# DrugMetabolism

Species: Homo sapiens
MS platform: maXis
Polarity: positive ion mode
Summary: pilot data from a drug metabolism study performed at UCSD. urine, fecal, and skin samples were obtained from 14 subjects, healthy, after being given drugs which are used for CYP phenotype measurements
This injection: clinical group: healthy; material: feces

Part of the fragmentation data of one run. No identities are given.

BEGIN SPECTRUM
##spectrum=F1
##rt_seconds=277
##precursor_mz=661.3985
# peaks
87.0386   8,
89.0550   47,
102.0671   7,
117.0862   6,
124.0776   12,
131.0674   13,
133.0829   55,
155.0978   10,
165.0885   7,
166.0890   13,
177.1102   52,
188.1021   9,
191.1038   5,
199.1223   14,
209.1156   9,
210.1151   7,
221.1358   20,
232.1277   5,
243.1476   15,
247.2055   13,
248.2148   6,
265.1628   11,
273.2242   6,
291.2292   26,
333.2149   7,
335.2656   5,
363.1840   6,
365.1345   63,
366.1386   13,
495.2511   6,
650.3973   11,
650.8968   7,
658.3906   27,
658.9181   83,
659.4189   41,
661.3952   999
END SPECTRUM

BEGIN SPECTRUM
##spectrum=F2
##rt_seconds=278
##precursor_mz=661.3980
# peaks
85.0956   8,
87.0396   10,
89.0554   16,
102.0622   5,
127.1432   6,
131.0671   6,
133.0827   50,
155.0975   10,
164.1040   6,
165.0920   6,
166.0850   6,
177.1090   30,
188.1016   13,
199.1235   8,
221.1384   26,
243.1512   21,
247.2068   10,
254.1423   6,
265.1642   10,
291.2341   16,
317.2451   6,
335.2563   5,
365.1379   37,
366.1389   8,
407.1990   5,
451.2290   6,
495.2520   5,
598.3549   10,
598.8608   6,
628.3906   6,
650.4009   14,
650.9077   12,
658.3846   18,
658.9175   100,
659.4182   85,
661.3955   999
END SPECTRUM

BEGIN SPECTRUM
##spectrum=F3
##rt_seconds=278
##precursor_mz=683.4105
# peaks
85.0968   9,
87.0384   10,
89.0551   9,
102.0667   9,
121.0588   9,
124.0778   10,
133.0815   26,
155.1007   9,
165.0923   12,
166.0921   6,
177.1110   38,
199.1247   8,
221.1368   11,
232.1383   7,
243.1505   16,
247.2047   18,
248.2043   7,
265.1647   6,
276.1587   7,
287.1791   9,
291.2320   18,
309.1905   7,
337.1038   10,
338.1048   7,
353.2158   7,
365.1366   36,
366.1394   17,
367.1483   7,
407.2094   6,
451.2283   9,
672.4169   16,
672.9191   12,
680.4037   20,
680.9313   63,
681.4315   61,
683.4088   999
END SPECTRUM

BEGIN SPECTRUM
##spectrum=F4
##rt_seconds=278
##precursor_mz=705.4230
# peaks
89.0538   16,
133.0825   46,
166.0866   16,
177.1102   20,
365.1368   399,
366.1387   72,
702.9403   111,
703.4490   52,
705.4217   999
END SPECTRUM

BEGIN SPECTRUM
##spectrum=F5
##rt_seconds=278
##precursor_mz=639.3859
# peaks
85.0974   5,
89.0550   24,
133.0822   43,
144.0740   6,
155.0980   10,
165.0917   14,
166.0881   7,
175.0968   6,
177.1117   29,
199.1231   20,
210.1163   11,
221.1382   17,
232.1289   7,
243.1492   12,
247.2045   26,
265.1641   10,
291.2302   17,
292.2357   7,
309.1888   7,
339.1542   9,
628.3918   10,
628.8920   14,
636.3723   27,
636.9037   56,
637.4042   53,
639.3820   999
END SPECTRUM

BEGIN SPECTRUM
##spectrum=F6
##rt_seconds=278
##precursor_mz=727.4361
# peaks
80.0473   8,
89.0542   20,
131.0688   7,
133.0811   37,
134.0897   11,
144.0789   10,
149.0814   11,
166.0868   8,
177.1100   26,
210.1141   14,
221.1361   15,
224.1413   9,
232.1311   8,
243.1458   14,
247.2026   20,
254.1446   12,
273.2217   11,
291.2305   14,
292.2434   7,
311.1985   8,
366.1358   16,
451.2419   8,
669.3832   11,
683.4051   10,
694.4302   11,
694.9425   11,
716.4464   23,
716.9520   14,
723.8931   9,
724.3981   8,
724.9559   105,
725.4545   94,
727.4343   999
END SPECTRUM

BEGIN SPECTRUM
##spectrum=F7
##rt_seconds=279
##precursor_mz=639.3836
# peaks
89.0555   17,
131.0665   6,
133.0820   45,
155.0973   11,
166.0880   10,
177.1110   30,
188.1024   6,
199.1233   20,
221.1368   24,
243.1500   18,
247.2017   19,
254.1377   6,
265.1636   15,
291.2309   19,
335.2545   6,
339.1588   5,
407.2072   6,
628.3884   16,
629.3904   7,
636.3732   21,
636.9021   93,
637.4050   56,
639.3828   999
END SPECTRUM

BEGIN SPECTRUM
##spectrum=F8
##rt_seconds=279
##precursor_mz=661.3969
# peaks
85.0928   6,
89.0547   32,
124.0769   7,
133.0826   25,
144.0723   8,
155.0979   7,
166.0852   6,
177.1130   24,
188.1030   6,
199.1293   9,
221.1348   15,
243.1448   8,
247.2062   11,
254.1391   12,
263.2329   7,
265.1654   12,
276.1515   8,
287.1801   7,
291.2273   12,
365.1347   10,
495.2642   6,
587.8354   6,
628.3929   7,
650.4055   10,
650.8823   5,
651.4030   7,
658.3928   17,
658.7267   14,
658.9190   61,
659.4191   53,
661.3958   999
END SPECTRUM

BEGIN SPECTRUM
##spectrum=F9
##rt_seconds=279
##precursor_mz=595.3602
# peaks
87.0388   8,
89.0548   29,
133.0839   27,
146.0881   6,
155.0951   10,
165.0882   10,
166.0884   18,
177.1089   26,
181.1040   5,
199.1221   17,
209.1225   6,
221.1396   19,
243.1499   13,
247.2067   15,
265.1641   10,
283.1746   8,
291.2371   12,
301.1545   34,
302.1572   14,
303.1656   10,
304.1749   13,
311.2025   5,
335.2542   8,
377.2431   5,
407.2039   6,
584.3653   15,
584.8686   12,
592.3468   27,
592.8523   26,
592.8817   27,
593.3797   43,
595.3564   999
END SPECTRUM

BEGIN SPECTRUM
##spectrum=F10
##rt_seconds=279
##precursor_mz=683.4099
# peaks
89.0543   16,
102.0644   9,
117.0871   9,
127.1437   9,
133.0830   17,
144.0732   16,
166.0899   14,
177.1087   22,
177.1319   9,
188.1011   18,
191.1016   8,
210.1151   15,
221.1355   25,
232.1317   12,
233.1329   8,
254.1413   9,
265.1657   25,
291.2334   16,
335.2570   12,
336.2701   9,
337.1070   8,
338.1063   14,
351.1999   7,
365.1330   28,
366.1464   19,
367.1398   8,
407.2096   11,
451.2285   10,
659.3689   10,
672.4141   9,
672.9172   7,
679.4083   8,
680.3958   12,
680.9335   100,
681.4310   86,
683.4085   999
END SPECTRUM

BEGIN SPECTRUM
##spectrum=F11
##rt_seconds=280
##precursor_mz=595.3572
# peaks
85.0931   9,
89.0549   28,
102.0606   6,
121.0599   6,
127.1428   8,
133.0811   41,
149.0939   7,
166.0894   9,
175.0902   6,
177.1086   24,
178.1123   6,
180.0970   7,
188.0997   12,
209.1146   8,
221.1345   17,
243.1502   11,
247.2028   10,
254.1460   9,
291.2350   13,
292.1521   8,
292.2346   7,
300.1430   9,
301.1572   44,
302.1574   58,
303.1663   17,
304.1735   18,
467.2371   15,
495.2600   7,
521.2895   6,
584.3661   13,
584.8677   12,
592.2875   6,
592.3482   22,
592.8762   47,
593.3770   38,
595.3567   999
END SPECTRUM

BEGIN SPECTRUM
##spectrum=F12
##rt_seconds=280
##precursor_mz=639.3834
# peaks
85.0962   10,
89.0554   14,
121.0576   13,
127.1432   9,
133.0829   48,
134.0840   8,
155.0978   9,
165.0868   14,
166.0830   11,
177.1112   22,
188.1049   10,
199.1249   27,
210.1140   17,
221.1400   15,
237.1322   8,
247.2037   12,
265.1632   10,
287.1915   8,
289.6939   8,
291.2344   24,
333.7136   8,
335.2609   8,
336.2486   9,
365.1275   10,
375.1991   8,
451.2307   12,
495.2595   9,
507.2747   8,
565.8160   7,
597.3426   8,
606.3914   15,
628.3923   23,
628.8976   21,
636.9023   60,
637.4093   42,
639.3812   999
END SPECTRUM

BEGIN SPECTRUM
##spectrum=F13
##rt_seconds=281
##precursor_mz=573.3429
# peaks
89.0547   8,
121.0599   21,
133.0815   35,
146.0884   9,
147.0780   10,
155.0943   19,
165.0869   11,
166.0878   19,
177.1092   26,
188.1031   11,
189.1084   8,
199.1243   10,
217.1935   10,
221.1365   19,
222.1416   8,
226.1194   11,
232.1316   14,
247.2039   14,
248.2116   7,
291.2286   18,
309.7110   10,
323.2765   8,
337.1058   9,
359.2962   49,
363.1747   7,
499.2833   11,
510.2908   8,
562.3560   22,
562.8549   18,
570.3329   57,
570.6696   35,
570.8549   24,
571.0053   47,
571.3437   55,
571.4627   9,
573.3442   999
END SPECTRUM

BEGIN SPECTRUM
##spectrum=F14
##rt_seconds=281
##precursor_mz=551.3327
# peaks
80.0472   14,
85.0995   11,
87.0376   6,
89.0543   36,
121.0613   23,
131.0693   7,
132.0715   7,
133.0823   25,
147.0750   10,
177.1117   20,
188.0991   9,
199.1271   10,
209.1236   6,
210.1182   12,
221.1423   16,
289.1888   8,
291.2297   21,
441.2643   8,
452.2187   8,
477.7770   6,
495.2776   7,
539.3021   9,
540.3397   21,
540.8408   14,
548.3248   33,
548.8208   20,
548.8560   29,
549.3348   30,
549.4387   7,
551.3304   999
END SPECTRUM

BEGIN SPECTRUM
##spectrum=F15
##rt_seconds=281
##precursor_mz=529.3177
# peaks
89.0546   10,
102.0702   8,
121.0531   9,
127.1438   15,
133.0835   40,
134.0840   8,
144.0735   18,
146.1097   10,
155.0944   10,
165.0929   7,
175.0882   13,
177.1096   49,
188.1010   17,
210.1277   7,
214.1279   7,
221.1327   14,
223.1656   12,
247.2029   15,
298.1728   7,
305.2387   7,
311.2012   10,
339.2831   9,
355.7430   11,
380.6888   6,
407.2032   7,
451.2354   7,
508.9034   9,
518.3209   10,
518.8279   21,
519.8348   14,
526.3095   16,
526.8198   27,
526.9709   20,
527.3181   26,
527.8162   13,
529.3170   999
END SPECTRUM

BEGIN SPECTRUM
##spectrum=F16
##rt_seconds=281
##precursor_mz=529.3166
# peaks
85.0959   15,
89.0548   9,
102.0592   9,
121.0619   12,
128.1656   10,
133.0835   33,
164.1032   10,
165.0881   19,
173.0780   10,
177.1140   12,
199.1249   8,
210.1158   14,
243.1511   15,
247.2069   10,
291.2315   17,
355.2209   8,
455.7794   9,
478.7645   9,
525.9448   11,
526.3046   35,
526.6466   15,
526.8121   24,
526.9788   37,
527.0249   10,
527.3091   42,
527.6393   14,
529.3171   999
END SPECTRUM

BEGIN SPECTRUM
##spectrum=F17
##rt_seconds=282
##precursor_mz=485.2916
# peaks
85.0953   21,
89.0547   35,
99.9860   17,
121.0555   12,
133.0987   11,
134.0710   18,
145.0607   16,
149.1278   12,
153.1606   11,
177.1029   32,
199.1293   22,
221.1327   14,
228.0540   11,
247.2050   26,
248.2082   11,
265.1414   16,
311.7065   22,
323.2774   11,
336.3122   17,
361.1263   15,
369.1101   12,
378.1918   11,
401.1687   16,
409.2097   12,
409.3112   12,
411.3245   12,
411.7336   19,
416.2548   12,
419.1831   16,
422.2232   13,
429.6638   11,
471.2274   13,
482.2834   38,
483.3018   22,
483.3425   17,
485.2906   999
END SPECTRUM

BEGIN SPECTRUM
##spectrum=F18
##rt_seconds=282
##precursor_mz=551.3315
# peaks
89.0546   17,
102.0643   22,
133.0828   17,
147.0775   12,
155.1005   22,
166.0836   12,
168.1088   16,
209.1140   17,
210.1196   18,
232.1266   20,
247.2082   17,
247.2295   12,
262.2564   11,
265.1723   13,
283.1731   14,
291.2291   12,
333.2266   18,
378.2704   13,
415.2187   14,
441.2399   12,
461.7924   18,
486.2594   14,
495.2526   23,
541.3459   18,
548.3153   26,
548.8365   63,
549.3344   21,
551.3295   999
END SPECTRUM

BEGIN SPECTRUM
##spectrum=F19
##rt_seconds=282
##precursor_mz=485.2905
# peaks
85.0964   16,
89.0569   14,
121.0595   40,
133.0868   15,
134.0916   14,
144.0772   23,
159.0633   15,
177.0254   19,
177.1016   31,
209.1182   14,
215.0190   17,
215.1264   18,
246.0803   17,
268.1220   20,
291.2345   15,
298.1584   22,
311.2021   23,
317.1183   19,
342.3148   17,
347.1743   17,
374.1445   15,
375.1899   19,
402.1708   27,
403.1284   21,
411.2363   15,
422.2144   20,
424.1976   17,
442.7708   16,
451.2219   21,
463.2548   25,
464.4371   17,
482.2837   53,
482.7627   18,
482.8016   26,
483.2840   23,
485.2897   999
END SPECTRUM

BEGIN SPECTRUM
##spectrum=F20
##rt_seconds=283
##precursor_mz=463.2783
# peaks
89.0566   27,
127.1454   36,
133.0807   30,
155.0981   42,
159.1105   18,
165.0897   28,
173.1178   18,
177.1105   21,
221.1384   33,
225.0337   13,
247.2038   16,
248.1860   18,
255.1556   18,
265.0789   19,
294.1978   20,
311.1736   14,
326.0035   13,
332.2845   14,
335.2471   14,
357.2691   21,
385.2850   24,
391.1877   22,
393.2611   20,
402.9557   14,
427.3136   16,
433.1944   19,
435.1470   41,
438.1386   14,
446.3251   18,
458.1635   34,
460.2610   30,
460.3123   22,
460.7418   17,
461.2551   33,
461.3247   14,
463.2787   999
END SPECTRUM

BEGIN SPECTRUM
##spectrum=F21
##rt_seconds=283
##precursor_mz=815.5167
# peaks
127.0940   15,
141.1263   16,
175.0938   11,
199.0908   12,
233.0959   11,
254.1426   10,
276.1282   15,
315.1746   11,
337.1034   12,
347.1641   10,
374.2568   13,
399.1756   17,
409.0597   15,
486.3193   11,
512.3718   14,
516.3337   12,
519.3895   11,
595.3711   11,
620.9600   11,
635.7469   16,
672.8426   14,
715.4132   10,
721.7349   10,
727.4377   11,
756.4398   18,
764.9697   16,
772.1189   11,
779.1351   11,
786.2237   14,
787.9633   13,
796.2510   13,
811.3690   18,
811.5469   41,
812.6879   16,
813.3748   19,
815.5113   999
END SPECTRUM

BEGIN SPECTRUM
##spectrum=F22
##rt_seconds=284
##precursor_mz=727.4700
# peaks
133.0837   12,
155.1099   14,
175.9917   13,
254.1454   9,
287.1599   12,
297.2468   10,
305.0388   10,
306.2708   12,
327.0064   8,
343.1740   11,
345.1900   11,
353.0069   11,
367.1267   9,
370.2006   10,
428.2812   10,
429.3243   13,
433.2243   10,
438.2170   10,
449.2577   9,
514.2822   9,
527.2946   9,
531.2009   10,
539.3219   9,
627.5712   12,
641.3593   12,
658.2451   9,
661.4871   9,
690.4127   23,
699.0497   10,
701.4333   10,
708.6844   11,
723.5093   13,
724.5014   12,
725.4458   28,
725.5092   9,
727.4609   999
END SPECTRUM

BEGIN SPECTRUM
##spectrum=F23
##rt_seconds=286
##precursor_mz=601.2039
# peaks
89.0568   17,
113.0755   9,
121.0585   9,
133.0876   17,
136.1129   9,
163.0928   12,
177.1070   11,
200.1250   8,
211.1144   8,
221.1474   8,
232.1258   8,
233.0508   9,
233.0767   35,
234.0895   8,
265.1662   9,
265.2528   45,
283.2626   64,
284.2682   9,
299.2380   10,
305.2592   10,
319.2241   18,
337.1048   9,
345.2228   9,
381.0949   54,
382.1048   19,
446.3462   9,
479.1684   26,
505.2874   8,
509.2963   9,
541.3391   16,
565.8295   8,
589.3542   9,
598.3832   20,
599.3562   9,
599.4084   13,
601.2063   999
END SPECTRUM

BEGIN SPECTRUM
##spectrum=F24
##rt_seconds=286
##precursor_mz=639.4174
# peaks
89.0527   16,
199.0936   13,
215.9468   13,
254.1448   20,
266.2636   13,
311.2945   15,
313.3139   14,
318.2035   17,
321.2091   42,
337.1032   96,
337.2138   14,
338.1108   16,
339.2194   110,
340.2291   44,
341.2032   28,
355.1955   21,
357.2301   143,
358.2394   25,
359.2186   15,
366.1219   14,
371.2043   18,
375.2422   34,
380.2665   13,
409.2366   15,
472.1087   13,
530.5661   17,
533.1590   14,
579.4171   14,
603.8672   18,
607.3946   17,
619.4325   22,
636.3861   47,
636.4664   14,
637.4221   18,
637.4579   16,
639.4081   999
END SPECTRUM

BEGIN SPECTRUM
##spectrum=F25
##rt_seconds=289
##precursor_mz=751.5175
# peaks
445.3535   5,
748.5315   6,
749.5005   33,
749.9529   6,
751.5181   999
END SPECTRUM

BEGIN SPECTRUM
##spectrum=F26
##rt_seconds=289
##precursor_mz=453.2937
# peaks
80.0509   11,
85.0203   10,
85.0973   17,
87.0378   11,
89.0550   53,
124.0764   19,
133.0832   34,
155.0958   11,
164.1097   10,
166.0876   14,
184.0322   9,
221.1402   10,
243.1582   13,
254.1458   11,
263.1536   10,
324.2351   12,
353.2913   12,
360.7092   9,
385.1759   19,
399.1366   10,
404.6802   14,
405.4947   12,
409.0555   15,
411.2145   9,
437.3137   8,
442.3037   10,
442.8161   14,
443.2956   11,
446.2985   8,
448.9701   11,
450.2902   10,
450.8054   10,
451.2900   27,
453.2942   999
END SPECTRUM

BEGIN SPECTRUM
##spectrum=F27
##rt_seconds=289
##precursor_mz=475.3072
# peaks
85.0936   34,
87.0384   9,
89.0556   39,
102.0622   10,
113.1251   15,
124.0828   13,
133.0825   39,
134.0879   13,
154.0860   13,
165.0939   11,
166.0859   38,
177.1102   21,
183.2111   17,
184.2144   10,
221.1442   11,
280.2148   12,
287.1809   11,
287.2254   10,
291.1562   10,
340.2085   14,
355.1917   11,
363.1688   11,
373.2075   13,
373.7344   13,
407.1165   10,
433.2440   14,
438.2784   14,
453.3018   10,
455.3057   11,
464.3275   14,
472.1760   22,
472.2983   24,
472.7996   32,
473.3409   34,
475.3069   999
END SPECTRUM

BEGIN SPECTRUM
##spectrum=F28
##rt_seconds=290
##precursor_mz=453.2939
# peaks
85.0966   12,
89.0550   35,
113.1229   7,
120.0738   8,
133.0843   38,
146.0914   18,
155.1010   16,
155.1677   7,
164.1044   10,
166.1034   8,
177.1113   16,
187.1099   7,
199.1213   11,
217.2010   8,
221.0266   7,
221.1389   15,
310.1337   8,
337.1718   7,
351.1821   9,
355.2323   7,
375.2033   9,
403.2976   12,
409.2633   8,
443.8062   7,
448.4703   8,
450.2846   23,
450.7872   13,
451.3203   8,
451.7820   7,
453.2946   999
END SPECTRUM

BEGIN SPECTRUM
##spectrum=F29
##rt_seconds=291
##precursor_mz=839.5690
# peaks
133.0838   9,
154.9921   5,
305.1616   5,
306.2035   5,
362.2094   7,
395.2573   6,
396.2534   7,
411.2065   6,
467.3354   8,
497.3772   5,
541.3220   6,
551.2964   5,
818.9401   6,
835.6115   15,
836.6191   16,
837.1766   7,
837.5524   24,
837.6200   6,
839.5699   999
END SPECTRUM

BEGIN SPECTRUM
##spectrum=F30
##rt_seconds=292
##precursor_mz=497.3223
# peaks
81.0656   8,
89.0543   9,
99.1113   10,
133.0835   29,
144.0768   9,
153.0802   9,
155.0075   71,
155.0969   13,
156.0084   11,
166.0868   21,
173.0190   18,
177.1112   18,
199.1241   11,
229.0424   40,
247.0396   8,
249.2596   14,
288.2756   8,
289.1537   11,
396.2328   11,
474.4633   9,
486.3288   12,
489.3815   9,
490.4951   9,
494.3129   22,
494.8169   9,
495.3100   24,
495.3598   14,
497.3196   999
END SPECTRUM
